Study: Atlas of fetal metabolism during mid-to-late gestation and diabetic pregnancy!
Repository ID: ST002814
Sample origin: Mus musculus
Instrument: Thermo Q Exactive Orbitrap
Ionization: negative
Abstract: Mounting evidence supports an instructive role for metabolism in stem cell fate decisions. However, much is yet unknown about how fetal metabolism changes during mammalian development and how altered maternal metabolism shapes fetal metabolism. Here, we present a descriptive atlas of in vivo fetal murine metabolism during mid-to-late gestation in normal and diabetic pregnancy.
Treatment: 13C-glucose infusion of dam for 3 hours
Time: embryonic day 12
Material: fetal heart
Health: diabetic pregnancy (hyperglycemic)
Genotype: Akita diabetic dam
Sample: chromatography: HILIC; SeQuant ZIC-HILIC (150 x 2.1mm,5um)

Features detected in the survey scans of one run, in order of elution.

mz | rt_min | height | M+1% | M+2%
202.9165 | 19.08 | 3.1e4 | - | -
198.8715 | 19.08 | 3.0e4 | - | -
121.9652 | 19.08 | 2.6e4 | - | -
718.6021 | 19.08 | 2.4e4 | - | -
222.0194 | 19.08 | 2.3e4 | - | -
130.9735 | 19.08 | 2.2e4 | - | -
74.9724 | 19.08 | 2.1e4 | - | -
134.9238 | 19.08 | 2.0e4 | - | -
840.5384 | 19.08 | 1.9e4 | - | -
620.6444 | 19.08 | 1.8e4 | - | -
756.5572 | 19.08 | 1.4e4 | - | -
420.8129 | 19.08 | 1.3e4 | - | -
116.9722 | 19.14 | 1.3e5 | - | -
160.9244 | 19.14 | 4.9e4 | - | -
376.7695 | 19.14 | 4.6e4 | - | -
618.6464 | 19.14 | 3.6e4 | - | -
658.6649 | 19.14 | 3.1e4 | - | -
72.9703 | 19.14 | 3.0e4 | - | -
72.9647 | 19.14 | 2.6e4 | - | -
150.9578 | 19.14 | 2.4e4 | - | -
141.9531 | 19.14 | 2.3e4 | - | -
862.5211 | 19.14 | 2.1e4 | - | -
560.7072 | 19.14 | 2.0e4 | - | -
611.6906 | 19.14 | 2.0e4 | - | -
561.7126 | 19.14 | 1.9e4 | - | -
818.5580 | 19.14 | 1.7e4 | - | -
824.5643 | 19.14 | 1.6e4 | - | -
622.6811 | 19.14 | 1.5e4 | - | -
116.9445 | 19.20 | 1.3e5 | - | -
116.9740 | 19.20 | 8.8e4 | - | -
72.9616 | 19.20 | 4.6e4 | - | -
498.7072 | 19.20 | 3.9e4 | - | -
598.6631 | 19.20 | 2.5e4 | - | -
182.9458 | 19.20 | 2.1e4 | - | -
802.5837 | 19.20 | 1.8e4 | - | -
661.6683 | 19.20 | 1.4e4 | - | -
604.7016 | 19.20 | 1.4e4 | - | -
720.6002 | 19.20 | 1.1e4 | - | -
496.7090 | 19.25 | 8.7e4 | - | -
682.6447 | 19.25 | 2.2e4 | - | -
